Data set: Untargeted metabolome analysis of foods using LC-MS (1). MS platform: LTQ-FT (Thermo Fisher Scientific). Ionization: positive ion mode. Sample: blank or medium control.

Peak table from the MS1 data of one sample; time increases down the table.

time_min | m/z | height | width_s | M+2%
25.05 | 613.831 | 3.8e3 | 14 | -
25.18 | 613.813 | 3.3e3 | 19 | -
25.21 | 436.341 | 4.8e3 | 133 | -
25.24 | 613.800 | 4.6e3 | 21 | -
25.24 | 690.523 | 4.6e3 | 25 | -
25.24 | 552.425 | 3.5e3 | 37 | -
25.34 | 690.511 | 4.7e3 | 10 | -
25.34 | 613.790 | 4.1e3 | 17 | -
25.34 | 789.151 | 3.2e3 | 14 | -
25.37 | 690.497 | 4.6e3 | 15 | -
25.37 | 613.778 | 4.5e3 | 14 | -
25.40 | 613.767 | 4.9e3 | 12 | -
25.40 | 552.393 | 3.2e3 | 12 | -
25.47 | 394.592 | 2.6e3 | 12 | -
25.53 | 613.805 | 4.0e3 | 10 | -
25.53 | 789.174 | 2.9e3 | 10 | -
25.56 | 392.287 | 3.2e3 | 55 | -
25.56 | 552.435 | 2.9e3 | 12 | -
25.63 | 613.815 | 4.4e3 | 10 | -
25.63 | 690.545 | 4.2e3 | 15 | -
25.69 | 424.933 | 2.7e3 | 12 | -
25.73 | 613.801 | 5.2e3 | 12 | -
25.73 | 394.593 | 3.0e3 | 14 | -
25.73 | 424.943 | 2.8e3 | 12 | -
25.76 | 690.512 | 5.2e3 | 16 | -
25.76 | 613.790 | 5.0e3 | 22 | -
25.76 | 789.148 | 3.6e3 | 12 | -
25.76 | 552.414 | 3.5e3 | 25 | -
25.76 | 394.583 | 2.6e3 | 14 | -
25.89 | 552.418 | 2.9e3 | 20 | -
25.92 | 690.536 | 5.6e3 | 47 | -
25.92 | 552.440 | 3.2e3 | 17 | -
25.92 | 394.600 | 2.9e3 | 37 | -
25.92 | 424.953 | 2.8e3 | 36 | -
25.99 | 613.831 | 3.7e3 | 13 | -
26.02 | 392.287 | 3.2e3 | 43 | -
26.05 | 690.525 | 4.2e3 | 7 | -
26.05 | 613.803 | 3.7e3 | 13 | -
26.08 | 552.434 | 3.7e3 | 20 | -
26.14 | 613.821 | 4.7e3 | 18 | -
26.17 | 613.814 | 5.3e3 | 36 | -
26.24 | 1381.033 | 2.7e3 | 32 | -
26.31 | 789.189 | 3.4e3 | 12 | -
26.38 | 690.521 | 3.3e3 | 13 | -
26.38 | 789.158 | 2.8e3 | 10 | -
26.48 | 424.948 | 2.6e3 | 30 | -
26.51 | 392.287 | 3.1e3 | 38 | -
26.54 | 690.511 | 4.7e3 | 14 | -
26.54 | 613.790 | 4.5e3 | 16 | -
26.54 | 789.150 | 3.5e3 | 16 | -
26.54 | 552.412 | 3.0e3 | 10 | -
26.58 | 552.420 | 2.7e3 | 17 | -
26.77 | 613.824 | 5.2e3 | 15 | -
26.77 | 789.197 | 3.3e3 | 13 | -
26.77 | 552.443 | 3.2e3 | 13 | -
26.86 | 424.954 | 2.8e3 | 38 | -
26.95 | 325.210 | 2.8e3 | 35 | -
26.99 | 690.537 | 5.3e3 | 26 | -
26.99 | 789.178 | 3.7e3 | 30 | -
26.99 | 552.433 | 3.6e3 | 36 | -
26.99 | 1381.011 | 3.0e3 | 46 | -
26.99 | 424.949 | 2.8e3 | 17 | -
27.11 | 613.818 | 5.1e3 | 13 | -
27.11 | 424.958 | 2.7e3 | 12 | -
27.11 | 394.601 | 2.6e3 | 41 | -
27.21 | 789.159 | 3.7e3 | 13 | -
27.27 | 392.287 | 3.5e3 | 163 | -
27.30 | 613.806 | 4.0e3 | 15 | -
27.30 | 552.426 | 2.7e3 | 13 | -
27.42 | 789.192 | 3.7e3 | 16 | -
27.42 | 394.606 | 3.0e3 | 9 | -
27.54 | 613.775 | 3.4e3 | 10 | -
27.54 | 789.134 | 2.9e3 | 11 | -
27.73 | 690.539 | 3.3e3 | 11 | -
27.73 | 613.811 | 3.3e3 | 19 | -
27.77 | 690.524 | 5.5e3 | 70 | -
27.77 | 789.166 | 3.6e3 | 28 | -
27.80 | 552.416 | 3.4e3 | 11 | -
27.80 | 424.941 | 3.1e3 | 15 | -
27.86 | 613.794 | 5.3e3 | 32 | -
27.92 | 690.542 | 5.3e3 | 12 | -
27.92 | 552.437 | 3.5e3 | 14 | -
27.92 | 394.601 | 2.9e3 | 10 | -
27.96 | 690.506 | 4.6e3 | 12 | -
27.96 | 613.783 | 4.6e3 | 15 | -
27.96 | 552.409 | 3.2e3 | 12 | -
28.12 | 424.946 | 2.9e3 | 23 | -
28.15 | 242.034 | 4.6e3 | 10 | -
28.28 | 613.786 | 4.7e3 | 18 | -
28.28 | 789.149 | 3.8e3 | 20 | -
28.34 | 690.509 | 4.9e3 | 14 | -
28.34 | 552.409 | 3.1e3 | 18 | -
28.41 | 436.341 | 4.1e3 | 142 | -
28.48 | 690.523 | 5.7e3 | 9 | -
28.48 | 552.425 | 3.7e3 | 31 | -
28.60 | 613.779 | 4.8e3 | 15 | -
28.60 | 789.137 | 3.7e3 | 19 | -
28.63 | 690.498 | 4.8e3 | 17 | -
28.66 | 613.768 | 4.9e3 | 36 | -
28.66 | 424.922 | 3.0e3 | 9 | -
28.79 | 690.529 | 4.8e3 | 8 | -
28.79 | 613.807 | 4.6e3 | 8 | -
28.79 | 552.428 | 3.0e3 | 8 | -
28.89 | 552.412 | 3.4e3 | 28 | -
28.98 | 690.518 | 5.4e3 | 23 | -
28.98 | 613.792 | 4.9e3 | 51 | -
28.98 | 789.160 | 3.8e3 | 32 | -
28.98 | 552.419 | 3.0e3 | 15 | -
29.01 | 613.798 | 4.7e3 | 21 | -
29.11 | 690.550 | 3.2e3 | 9 | -
29.11 | 613.831 | 3.1e3 | 13 | -
29.17 | 789.176 | 3.3e3 | 13 | -
29.26 | 613.781 | 4.2e3 | 9 | -
29.29 | 690.485 | 4.1e3 | 13 | -
29.29 | 552.392 | 2.8e3 | 7 | -
29.35 | 690.519 | 4.7e3 | 23 | -
29.35 | 552.424 | 3.2e3 | 40 | -
29.35 | 1380.986 | 2.6e3 | 23 | -
29.51 | 613.783 | 4.9e3 | 19 | -
29.51 | 789.146 | 3.5e3 | 19 | -
29.51 | 552.406 | 3.3e3 | 17 | -
29.54 | 424.933 | 2.8e3 | 23 | -
29.54 | 394.579 | 2.7e3 | 17 | -
29.77 | 613.819 | 5.4e3 | 22 | -
29.77 | 789.191 | 3.3e3 | 15 | -
29.80 | 690.530 | 5.0e3 | 30 | -
29.80 | 436.341 | 4.5e3 | 207 | -
29.86 | 613.807 | 4.7e3 | 26 | -
29.95 | 690.543 | 5.6e3 | 22 | -
29.95 | 552.438 | 3.8e3 | 15 | -
30.04 | 613.831 | 3.2e3 | 13 | -
30.04 | 392.287 | 3.0e3 | 46 | -
30.11 | 789.174 | 3.8e3 | 35 | -
30.14 | 552.431 | 3.5e3 | 18 | -
30.14 | 249.206 | 2.8e3 | 104 | -
30.17 | 613.776 | 3.9e3 | 24 | -
30.23 | 789.161 | 3.4e3 | 17 | -
30.23 | 394.587 | 2.8e3 | 17 | -
30.26 | 690.516 | 4.8e3 | 13 | -
30.26 | 613.792 | 4.7e3 | 13 | -
30.26 | 552.416 | 3.1e3 | 11 | -
30.29 | 424.939 | 2.6e3 | 17 | -
30.32 | 690.507 | 3.6e3 | 13 | -
30.32 | 789.149 | 3.3e3 | 11 | -
30.48 | 690.548 | 4.9e3 | 21 | -
30.48 | 552.442 | 3.3e3 | 17 | -
30.48 | 1381.036 | 2.6e3 | 23 | -
30.57 | 424.934 | 3.0e3 | 39 | -
30.60 | 242.035 | 2.9e3 | 17 | -
30.67 | 690.511 | 5.4e3 | 17 | -
30.73 | 424.951 | 2.7e3 | 30 | -
30.76 | 613.791 | 5.4e3 | 17 | -
30.76 | 394.583 | 2.6e3 | 21 | -
30.76 | 424.937 | 2.6e3 | 9 | -
30.79 | 613.809 | 5.0e3 | 34 | -
30.85 | 552.434 | 2.8e3 | 23 | -
30.95 | 690.500 | 4.7e3 | 10 | -
30.95 | 552.405 | 3.1e3 | 8 | -
31.05 | 613.802 | 4.4e3 | 13 | -
31.08 | 690.525 | 4.8e3 | 13 | -
31.08 | 392.287 | 3.1e3 | 36 | -
31.14 | 552.426 | 3.2e3 | 35 | -
31.21 | 392.287 | 3.0e3 | 17 | -
31.24 | 690.498 | 4.9e3 | 12 | -
31.24 | 613.779 | 4.8e3 | 6 | -
31.24 | 789.137 | 3.5e3 | 33 | -
31.24 | 552.404 | 3.2e3 | 21 | -
31.24 | 424.928 | 2.7e3 | 14 | -
31.24 | 394.576 | 2.7e3 | 16 | -
31.34 | 690.509 | 5.5e3 | 13 | -
31.40 | 690.535 | 4.4e3 | 11 | -
31.40 | 552.435 | 2.9e3 | 9 | -
31.44 | 613.788 | 5.0e3 | 11 | -
31.44 | 789.151 | 3.9e3 | 19 | -
31.47 | 552.397 | 2.9e3 | 13 | -
31.63 | 394.583 | 2.6e3 | 14 | -
31.66 | 249.206 | 2.8e3 | 47 | -
31.70 | 789.172 | 3.3e3 | 27 | -
31.73 | 613.809 | 3.4e3 | 12 | -
31.76 | 690.523 | 4.2e3 | 18 | -
31.79 | 613.793 | 5.0e3 | 37 | -
31.79 | 552.416 | 3.5e3 | 21 | -
31.83 | 690.515 | 5.4e3 | 14 | -
31.83 | 789.155 | 3.7e3 | 39 | -
31.86 | 613.782 | 4.2e3 | 10 | -
31.92 | 789.122 | 2.9e3 | 10 | -
32.02 | 552.428 | 3.3e3 | 25 | -
32.09 | 392.287 | 3.3e3 | 76 | -
32.12 | 690.482 | 4.7e3 | 20 | -
32.12 | 613.764 | 4.4e3 | 16 | -
32.15 | 552.404 | 3.6e3 | 27 | -
32.15 | 394.576 | 2.7e3 | 15 | -
32.21 | 613.776 | 2.8e3 | 11 | -
32.31 | 789.139 | 4.1e3 | 25 | -
32.40 | 394.581 | 2.9e3 | 14 | -
32.47 | 552.419 | 3.2e3 | 25 | -
32.50 | 690.527 | 5.0e3 | 39 | -
32.50 | 613.802 | 4.7e3 | 23 | -
32.50 | 789.171 | 3.8e3 | 43 | -
32.60 | 613.809 | 4.6e3 | 10 | -
